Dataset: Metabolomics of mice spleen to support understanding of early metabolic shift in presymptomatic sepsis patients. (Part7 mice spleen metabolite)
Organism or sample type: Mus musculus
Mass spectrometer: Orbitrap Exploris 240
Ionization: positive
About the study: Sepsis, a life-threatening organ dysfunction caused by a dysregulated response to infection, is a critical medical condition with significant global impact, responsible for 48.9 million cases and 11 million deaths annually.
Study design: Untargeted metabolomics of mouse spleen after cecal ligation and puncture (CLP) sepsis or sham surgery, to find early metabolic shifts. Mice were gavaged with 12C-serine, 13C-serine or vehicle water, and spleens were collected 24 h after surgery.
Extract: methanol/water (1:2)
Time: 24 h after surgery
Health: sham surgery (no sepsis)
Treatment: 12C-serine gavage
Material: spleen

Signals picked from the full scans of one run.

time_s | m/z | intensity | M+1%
426 | 770.881 | 2.1e5 | -
426 | 774.145 | 1.8e5 | -
426 | 578.298 | 1.7e5 | -
426 | 207.099 | 1.6e5 | -
426 | 600.280 | 1.6e5 | -
426 | 847.866 | 1.3e5 | -
426 | 130.963 | 1.2e5 | -
426 | 774.234 | 1.2e5 | -
427 | 511.328 | 8.2e5 | 54
427 | 88.021 | 7.7e5 | -
427 | 245.138 | 2.6e5 | -
427 | 847.668 | 2.3e5 | -
427 | 721.424 | 2.3e5 | 125
427 | 770.968 | 1.5e5 | -
427 | 684.146 | 1.4e5 | -
427 | 343.137 | 2.9e5 | -
427 | 306.155 | 2.6e5 | -
427 | 184.133 | 2.3e5 | -
427 | 228.232 | 2.2e5 | -
427 | 386.275 | 1.3e5 | -
428 | 852.442 | 9.5e5 | 153
428 | 533.341 | 8.9e5 | 53
428 | 682.356 | 6.0e5 | -
428 | 280.238 | 5.4e5 | -
428 | 682.557 | 5.2e5 | -
428 | 682.155 | 3.6e5 | -
428 | 682.758 | 3.4e5 | -
428 | 366.236 | 2.4e5 | -
428 | 848.064 | 1.7e5 | -
429 | 219.138 | 8.9e5 | -
429 | 555.354 | 8.9e5 | 81
429 | 366.176 | 8.5e5 | -
429 | 373.090 | 7.8e5 | -
429 | 627.688 | 7.8e5 | 117
429 | 335.134 | 6.8e5 | -
429 | 229.143 | 4.9e5 | -
429 | 301.162 | 3.3e5 | -
429 | 269.136 | 3.0e5 | -
429 | 128.107 | 2.5e5 | -
429 | 780.442 | 2.4e5 | -
429 | 768.058 | 1.1e6 | -
429 | 229.227 | 9.2e5 | -
429 | 922.471 | 7.8e5 | -
429 | 753.887 | 6.8e5 | -
429 | 921.470 | 6.3e5 | -
429 | 904.463 | 4.8e5 | -
429 | 753.720 | 4.8e5 | 119
429 | 904.263 | 4.6e5 | -
429 | 241.141 | 4.1e5 | -
429 | 904.664 | 3.9e5 | -
429 | 552.843 | 3.3e5 | -
429 | 697.899 | 3.2e5 | -
429 | 658.766 | 3.0e5 | -
429 | 780.694 | 2.4e5 | -
429 | 97.065 | 1.4e5 | -
429 | 430.301 | 1.1e5 | -
429 | 128.071 | 1.0e5 | -
430 | 577.367 | 6.7e5 | 52
430 | 107.085 | 4.7e5 | -
430 | 169.122 | 3.8e5 | -
430 | 614.838 | 3.1e5 | -
430 | 830.457 | 2.8e5 | -
430 | 936.079 | 1.7e5 | -
430 | 780.065 | 1.6e5 | -
430 | 696.070 | 1.3e5 | -
430 | 845.454 | 1.3e5 | -
430 | 113.096 | 1.3e5 | -
430 | 187.133 | 1.0e5 | -
431 | 811.082 | 7.2e5 | 87
431 | 599.380 | 6.8e5 | 45
431 | 973.297 | 5.7e5 | -
431 | 695.500 | 5.5e5 | -
431 | 973.498 | 5.4e5 | -
431 | 223.130 | 4.9e5 | -
431 | 973.097 | 4.4e5 | -
431 | 695.357 | 3.3e5 | -
431 | 810.916 | 2.9e5 | 206
431 | 163.075 | 2.8e5 | -
431 | 973.900 | 2.6e5 | -
431 | 830.358 | 2.2e5 | -
431 | 191.104 | 2.1e5 | -
431 | 168.138 | 2.0e5 | -
431 | 830.556 | 1.4e5 | -
431 | 695.786 | 3.9e5 | -
431 | 695.643 | 3.8e5 | -
431 | 805.434 | 1.9e5 | -
431 | 197.117 | 1.2e5 | -
432 | 621.393 | 4.8e5 | 58
432 | 805.682 | 3.9e5 | -
432 | 805.933 | 3.3e5 | -
433 | 643.406 | 3.5e5 | 68
433 | 782.422 | 3.2e5 | -
433 | 434.275 | 2.0e5 | -
433 | 99.080 | 1.2e5 | -
433 | 273.167 | 4.6e5 | -
433 | 233.115 | 4.0e5 | -
433 | 665.420 | 3.2e5 | -
433 | 117.091 | 2.8e5 | -
433 | 207.159 | 2.4e5 | -
433 | 180.102 | 1.3e5 | -
